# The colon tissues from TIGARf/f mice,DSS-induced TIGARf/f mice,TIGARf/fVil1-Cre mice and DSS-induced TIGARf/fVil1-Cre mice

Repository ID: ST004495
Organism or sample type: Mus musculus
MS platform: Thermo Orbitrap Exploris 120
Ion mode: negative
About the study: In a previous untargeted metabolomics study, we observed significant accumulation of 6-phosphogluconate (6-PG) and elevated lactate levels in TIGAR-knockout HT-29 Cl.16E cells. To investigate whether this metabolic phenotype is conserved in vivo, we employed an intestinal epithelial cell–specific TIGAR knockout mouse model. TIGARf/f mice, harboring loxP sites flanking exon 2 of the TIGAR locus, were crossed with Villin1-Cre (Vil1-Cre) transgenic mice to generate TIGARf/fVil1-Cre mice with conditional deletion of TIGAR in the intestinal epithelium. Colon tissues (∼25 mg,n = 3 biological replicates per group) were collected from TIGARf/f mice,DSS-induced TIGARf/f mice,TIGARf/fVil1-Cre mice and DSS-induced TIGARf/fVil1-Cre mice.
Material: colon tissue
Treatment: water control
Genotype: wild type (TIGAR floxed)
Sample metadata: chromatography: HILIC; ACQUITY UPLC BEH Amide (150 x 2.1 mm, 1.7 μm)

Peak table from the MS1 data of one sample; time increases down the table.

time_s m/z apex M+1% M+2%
78 275.0674 1.4e5 - -
78 309.2436 1.3e5 - -
78 301.2173 1.2e5 - -
78 197.1547 7.6e5 13 -
78 244.8971 6.1e5 - -
78 198.9042 4.1e5 - -
78 231.9435 3.7e5 - -
78 167.0201 3.4e5 - -
78 119.9470 3.1e5 - -
78 248.0677 2.2e5 - -
78 262.1483 2.1e5 - -
78 149.0096 2.1e5 - -
78 417.1482 2.0e5 - -
78 289.1592 1.9e5 - -
78 256.1169 1.7e5 - -
78 335.0538 1.5e5 - -
78 279.1579 1.3e5 - -
78 130.0146 1.2e5 - -
78 269.1161 1.2e5 - -
78 335.2206 1.2e5 - -
78 338.0280 1.2e5 - -
78 335.1463 2.9e5 - -
78 381.2617 2.7e5 - -
78 229.9298 1.2e5 - -
79 472.3464 6.3e5 29 -
79 345.2429 2.1e5 - -
79 124.9914 1.2e5 - -
79 261.0880 1.2e5 - -
79 159.0564 3.7e5 - -
79 189.0669 3.4e5 - -
79 151.0513 2.4e5 - -
79 369.2255 2.3e5 - -
79 224.1656 1.6e5 - -
79 287.2228 3.9e5 - -
79 446.3305 3.8e5 - -
79 307.2279 3.0e5 - -
79 352.2157 2.7e5 - -
79 735.4962 2.0e5 - -
79 737.5121 1.7e5 - -
79 391.2874 1.2e5 - -
